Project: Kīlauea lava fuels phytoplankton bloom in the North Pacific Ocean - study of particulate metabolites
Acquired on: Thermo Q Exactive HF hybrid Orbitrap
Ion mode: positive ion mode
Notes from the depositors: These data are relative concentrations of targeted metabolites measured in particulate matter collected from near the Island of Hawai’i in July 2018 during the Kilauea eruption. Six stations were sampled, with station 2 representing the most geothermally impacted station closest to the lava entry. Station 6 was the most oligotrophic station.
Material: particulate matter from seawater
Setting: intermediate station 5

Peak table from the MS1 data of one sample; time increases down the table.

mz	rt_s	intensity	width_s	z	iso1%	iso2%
229.9459	36	5.1e5	3	-	-	-
139.4867	37	9.1e5	3	-	-	-
292.4172	37	9.1e5	2	-	-	-
424.8789	37	9.1e5	2	-	-	-
176.5239	37	8.9e5	3	-	-	-
164.4918	37	8.8e5	2	-	-	-
135.4671	37	8.8e5	2	-	-	-
297.2848	37	8.5e5	2	-	-	-
366.4274	37	8.4e5	2	-	-	-
327.9763	37	8.2e5	4	-	-	-
394.4110	37	8.2e5	2	-	-	-
104.0496	37	8.0e5	4	-	-	-
304.4673	37	7.9e5	2	-	-	-
145.4889	37	7.5e5	2	-	-	-
381.9045	37	7.3e5	2	-	-	-
319.4466	37	7.3e5	2	-	-	-
148.9905	37	7.2e5	3	-	-	-
178.0150	37	7.2e5	3	-	-	-
310.4411	37	6.8e5	2	-	-	-
186.4970	37	6.3e5	3	-	-	-
216.9718	37	6.1e5	2	-	-	-
315.9755	37	5.6e5	2	-	-	-
120.9758	37	9.2e5	2	-	-	-
453.3816	37	8.6e5	2	-	-	-
196.0388	37	8.4e5	2	-	-	-
438.4023	37	8.3e5	2	2	79	-
241.4542	37	8.2e5	2	-	-	-
298.9498	37	8.1e5	2	-	-	-
434.8834	37	7.9e5	2	-	-	-
447.3894	37	7.1e5	1	-	-	-
371.4263	37	6.9e5	2	-	-	-
198.0049	37	6.8e5	3	-	-	-
303.9695	37	6.7e5	2	-	-	-
206.0115	37	5.9e5	2	-	-	-
235.4806	37	8.5e5	3	-	-	-
204.9091	38	8.9e5	1	-	-	-
166.9163	38	4.7e5	1	-	-	-
148.0274	39	6.6e5	1	-	-	-
101.9773	39	4.6e5	1	-	-	-
185.0234	39	4.3e5	1	-	-	-
